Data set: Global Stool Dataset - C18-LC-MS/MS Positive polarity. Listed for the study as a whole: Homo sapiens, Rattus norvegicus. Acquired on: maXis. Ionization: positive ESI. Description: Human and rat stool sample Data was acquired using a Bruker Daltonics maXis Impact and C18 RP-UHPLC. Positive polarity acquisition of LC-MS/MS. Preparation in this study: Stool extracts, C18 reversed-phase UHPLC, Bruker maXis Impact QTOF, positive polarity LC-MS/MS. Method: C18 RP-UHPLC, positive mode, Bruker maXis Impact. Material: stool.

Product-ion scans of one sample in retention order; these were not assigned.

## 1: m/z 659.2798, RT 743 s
659.2786=999
643.4263=77
528.2052=56
401.2115=77
397.2092=61
355.2605=65
337.2506=53
335.2515=108
321.2259=84
223.0273=77

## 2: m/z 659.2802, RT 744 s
659.2765=999
656.4680=163
405.2070=122
401.2349=150
345.1599=118
337.2439=138
336.2520=122
335.2496=515
321.2351=189
193.0101=138

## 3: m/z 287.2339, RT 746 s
287.2330=999
271.2318=235
234.9018=202
213.1614=267
185.1310=390
175.1062=200
161.1316=211
149.0939=204
135.1179=206
119.0857=222

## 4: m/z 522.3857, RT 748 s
522.3902=223
504.3672=129
448.3517=88
368.3850=364
351.3761=244
350.3744=709
167.0936=87
166.0903=134
165.0884=999
155.0101=141

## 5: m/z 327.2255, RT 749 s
327.2255=999
325.2129=234
281.2406=310
263.2272=280
202.9541=206
147.1134=225
141.1242=371
123.1141=241
109.0978=290
95.0827=310

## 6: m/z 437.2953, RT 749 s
435.3131=285
331.1714=211
305.2766=195
252.1402=148
185.0119=137
174.9890=183
169.0218=412
159.9949=128
112.9985=999
111.1163=163

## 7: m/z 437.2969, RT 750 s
435.3255=146
331.1676=164
313.1567=202
189.0037=140
176.9851=137
169.0238=411
168.9972=164
137.1310=139
112.9982=999
97.0998=142

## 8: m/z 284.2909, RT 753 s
284.2900=999
210.8808=73
147.1185=79
135.1140=136
125.0952=83
123.1119=110
121.0987=78
111.1168=78
102.0916=83
95.0842=84

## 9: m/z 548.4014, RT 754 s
530.3818=264
474.3624=171
394.4029=452
377.3938=268
376.3902=999
300.1713=138
166.0938=122
165.0880=782
147.1118=107
142.0260=102

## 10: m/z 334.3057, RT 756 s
334.3059=999
278.2466=98
261.2151=103
182.1510=95
154.1203=198
152.1034=108
151.1105=175
135.0765=97
121.1008=95
109.1002=173

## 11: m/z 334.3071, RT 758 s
334.3053=999
278.2464=78
167.1278=95
151.1073=66
137.1277=62
131.0840=105
121.1005=61
110.0586=98
109.0642=72
95.0850=96

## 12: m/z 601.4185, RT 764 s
520.3426=240
440.2920=268
352.2282=246
340.2351=234
287.1889=257
286.1926=233
221.1513=999
211.1444=227
165.0882=393
161.1299=273

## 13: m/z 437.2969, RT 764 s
435.2983=206
313.1571=244
233.0181=244
217.1495=190
203.1798=274
184.9817=244
169.0255=570
152.0764=232
112.9981=999
82.0484=199

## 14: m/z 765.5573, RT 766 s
730.5374=188
729.5356=210
373.2673=211
358.2743=491
357.2736=999
356.2592=257
355.2576=763
337.2449=237
309.2533=270
245.1516=180

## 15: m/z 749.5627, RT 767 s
714.5602=64
359.2783=75
358.2778=273
357.2737=999
339.2618=108
195.1347=65
189.1611=91
184.0728=88
181.1192=68
147.1149=85

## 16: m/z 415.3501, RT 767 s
271.2018=76
255.2095=108
205.1174=93
191.1026=256
177.0880=105
161.1283=70
152.0785=69
151.1030=66
151.0728=999
123.0807=70

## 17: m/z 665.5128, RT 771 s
663.4232=63
571.4835=81
526.5082=140
525.5029=512
524.4945=999
507.4864=92
396.2327=50
313.2919=65
312.2858=271
294.2795=106

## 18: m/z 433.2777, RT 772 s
433.2838=695
377.2238=488
375.1960=743
231.1479=715
216.1349=999
203.1144=490
188.1014=487
169.0231=773
151.0728=774
112.9972=596

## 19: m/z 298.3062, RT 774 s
298.3064=999
280.2934=79
257.2385=104
233.8953=91
215.8869=145
210.8779=128
197.9306=96
196.1087=80
130.1199=81
75.9160=85

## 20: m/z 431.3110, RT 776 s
205.1194=114
203.1061=83
191.1055=126
177.0883=105
166.0920=105
165.0892=999
164.0779=109
152.0742=92
151.0728=270
149.0921=87

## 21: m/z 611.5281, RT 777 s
611.5323=383
370.3056=386
369.3066=999
366.2992=301
365.3049=306
357.3047=313
352.2841=614
351.2946=703
116.0718=677
115.0848=902

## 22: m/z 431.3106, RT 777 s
205.1224=119
203.1152=86
191.1031=100
169.0223=91
166.0914=139
165.0883=999
161.1263=99
153.0828=87
151.0752=230
133.0958=99

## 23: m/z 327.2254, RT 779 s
327.2242=999
325.2110=190
261.8900=115
243.8775=175
238.8701=143
237.1871=97
230.8582=96
215.8889=148
133.1052=127
115.9608=105

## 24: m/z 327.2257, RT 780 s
327.2276=999
325.2113=164
259.0142=97
245.8833=107
235.8957=115
233.8975=147
228.8842=130
215.8910=131
212.8786=127
115.9632=106

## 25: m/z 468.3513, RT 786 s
468.3539=999
466.5316=99
421.1566=86
338.1755=89
332.1203=97
305.2722=267
283.1140=95
227.0996=107
186.0637=273
137.0510=87

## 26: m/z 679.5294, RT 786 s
540.5127=72
539.5113=388
538.5151=999
536.4863=62
521.5065=65
520.5030=64
313.2904=63
312.2894=104
294.2748=80
264.2685=80

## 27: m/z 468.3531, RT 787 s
468.3564=999
373.2207=197
305.2770=228
297.1884=131
283.1041=140
186.0619=269
169.0235=221
133.1099=135
131.8653=191
130.0818=150

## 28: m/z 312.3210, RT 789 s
312.3228=999
310.3080=108
259.9520=98
257.9976=97
257.0247=94
208.0836=92
185.1382=91
155.1087=91
133.0679=95
131.0016=91

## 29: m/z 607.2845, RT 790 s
607.2870=999
548.2687=88
547.2669=213
519.2293=21
505.2290=24
473.2263=21
462.2350=22
461.2294=33
460.2218=42
309.1097=24

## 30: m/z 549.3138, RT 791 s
549.3209=999
547.3903=309
483.9164=105
428.3640=92
422.2497=140
393.3106=97
370.2364=130
325.2395=244
145.1250=93
101.0708=99

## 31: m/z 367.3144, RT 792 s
367.3132=999
338.2089=136
328.2201=170
327.2182=151
193.1921=120
183.1784=221
151.0763=140
145.1000=175
123.1181=116
101.0509=120

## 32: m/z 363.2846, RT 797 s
363.2832=775
307.2253=498
179.1411=999
151.1107=402
147.1181=561
135.1197=381
123.0785=679
109.1002=300
109.0637=384
105.0814=282

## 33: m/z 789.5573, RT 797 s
789.5555=999
787.5357=125
784.7615=41
416.2759=38
415.2765=118
397.2730=121
359.2896=41
358.2707=95
275.2033=34
186.0755=38

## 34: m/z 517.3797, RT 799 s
517.3832=999
515.4028=162
477.3583=129
237.1447=120
207.1759=120
181.1065=113
176.1467=126
151.0169=112
140.1048=107
128.1149=118

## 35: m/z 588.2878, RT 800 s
302.1532=206
301.1505=999
300.1404=149
299.1345=211
289.1480=57
288.1426=212
273.1533=46
273.1159=56
197.1275=42
160.0839=52

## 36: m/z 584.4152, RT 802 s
301.1479=313
300.1407=309
299.1343=999
288.1442=368
223.1444=160
201.1666=211
197.1291=207
160.0859=211
145.1014=193
133.1024=202

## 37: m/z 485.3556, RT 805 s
485.3526=999
483.3482=315
482.3621=144
445.8618=144
294.1939=127
257.2447=129
149.1271=208
142.0713=130
118.0823=132
105.0641=129

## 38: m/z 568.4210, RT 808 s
211.1444=539
185.1306=627
183.1163=647
173.1308=574
171.1146=593
159.1145=702
157.0994=799
145.0988=999
143.0833=573
133.0991=690

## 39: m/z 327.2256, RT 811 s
327.2267=999
325.3280=167
325.2108=167
284.2936=125
245.1916=113
217.8713=165
164.0801=121
156.9984=116
103.0790=119
95.0853=130

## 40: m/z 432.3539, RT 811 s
192.1062=188
191.1044=999
190.0939=88
189.0867=170
165.0867=116
164.0812=436
152.0799=150
151.0741=489
150.0634=107
123.0782=85

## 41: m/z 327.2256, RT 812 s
327.2253=999
325.3239=226
325.2184=323
263.9031=112
246.0675=103
220.8700=128
173.1313=158
153.0070=129
133.1056=100
121.0997=101

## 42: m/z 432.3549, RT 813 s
432.3519=214
192.1133=183
191.1051=999
173.0927=218
165.0880=199
164.0822=423
152.0809=207
151.0721=657
150.0878=194
135.0794=218

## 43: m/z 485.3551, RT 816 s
485.3550=999
483.3641=135
471.4013=51
397.3644=33
247.2380=38
228.0596=26
201.1611=44
194.1105=24
189.1275=28
137.0573=83

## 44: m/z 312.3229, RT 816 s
312.3214=999
310.3057=115
271.2559=125
256.0715=207
243.1637=105
186.1054=104
149.0310=108
144.9918=119
109.0748=101
100.0782=119

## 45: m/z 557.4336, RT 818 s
557.4324=999
555.3969=73
453.4788=67
273.1761=102
187.0550=73
177.0500=62
156.9577=61
147.1121=59
133.0880=64
95.0871=74

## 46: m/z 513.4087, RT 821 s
513.4084=999
511.3532=65
511.3346=62
500.4713=55
410.7913=51
329.0058=52
291.2189=57
175.1273=57
175.0815=106
105.0399=55

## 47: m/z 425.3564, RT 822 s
425.3570=999
395.2372=43
199.0257=42
191.1053=43
184.9824=70
174.9907=50
170.9880=75
169.0299=68
165.0890=64
139.0059=49

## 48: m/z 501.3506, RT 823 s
501.3461=999
499.4798=107
499.3434=109
497.4121=132
375.2814=570
369.2727=119
347.1875=111
291.1076=114
268.9319=109
208.1984=172

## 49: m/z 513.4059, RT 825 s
513.4085=999
467.4564=49
417.0838=56
413.2766=52
316.7834=57
269.0752=52
245.1359=53
200.1103=53
184.0287=51
159.1152=53

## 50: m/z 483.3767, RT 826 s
483.3738=999
481.3561=87
481.2813=77
481.2389=82
350.8821=74
268.3093=75
264.2690=87
200.0258=75
164.0878=78
123.0739=74

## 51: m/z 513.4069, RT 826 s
513.4078=999
443.1715=76
373.6934=92
343.1359=73
327.2195=114
285.2903=75
229.0119=78
191.0759=72
177.1214=72
175.0640=81

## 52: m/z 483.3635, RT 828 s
483.3651=999
391.3141=106
380.2383=111
337.2659=114
330.8753=120
264.2712=155
245.1417=118
239.2395=114
98.9201=118
95.0852=102

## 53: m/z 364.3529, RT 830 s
364.3535=999
362.3384=124
349.3253=137
308.2975=124
277.1527=106
253.1741=103
206.0559=103
179.1370=97
126.0935=109
121.0996=94

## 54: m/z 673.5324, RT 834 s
373.2698=294
357.2702=115
356.2631=450
355.2591=999
338.2558=126
337.2496=534
310.2591=170
309.2545=575
245.1529=235
145.1000=242

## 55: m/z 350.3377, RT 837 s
350.3390=999
303.2296=198
271.2514=102
203.8394=102
170.1548=96
162.9062=96
161.1276=99
138.0935=179
109.1043=107
99.0490=110

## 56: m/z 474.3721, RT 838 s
474.3722=999
471.3440=155
457.3692=549
456.3801=205
433.3315=142
413.3967=284
412.3885=355
385.3574=139
384.3575=270
141.0524=175

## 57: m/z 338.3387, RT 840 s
338.3361=999
304.3554=117
259.1487=102
183.1210=96
149.0702=114
128.9645=100
107.0766=95
99.0449=107
97.0825=100
86.0426=106

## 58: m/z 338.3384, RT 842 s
338.3388=999
329.1650=102
296.0560=107
284.3070=244
241.1073=109
220.2129=109
185.1335=121
147.9575=105
134.0845=100
107.0851=110

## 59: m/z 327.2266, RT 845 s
327.2257=999
325.2086=172
325.1688=133
256.2616=98
243.8820=100
233.9085=139
228.8912=110
210.8759=147
202.8729=137
115.9696=98

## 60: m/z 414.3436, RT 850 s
414.3462=224
205.1199=76
191.1056=241
178.0947=57
177.0910=127
165.0879=80
152.0773=185
151.0740=999
150.0678=193
95.0855=89
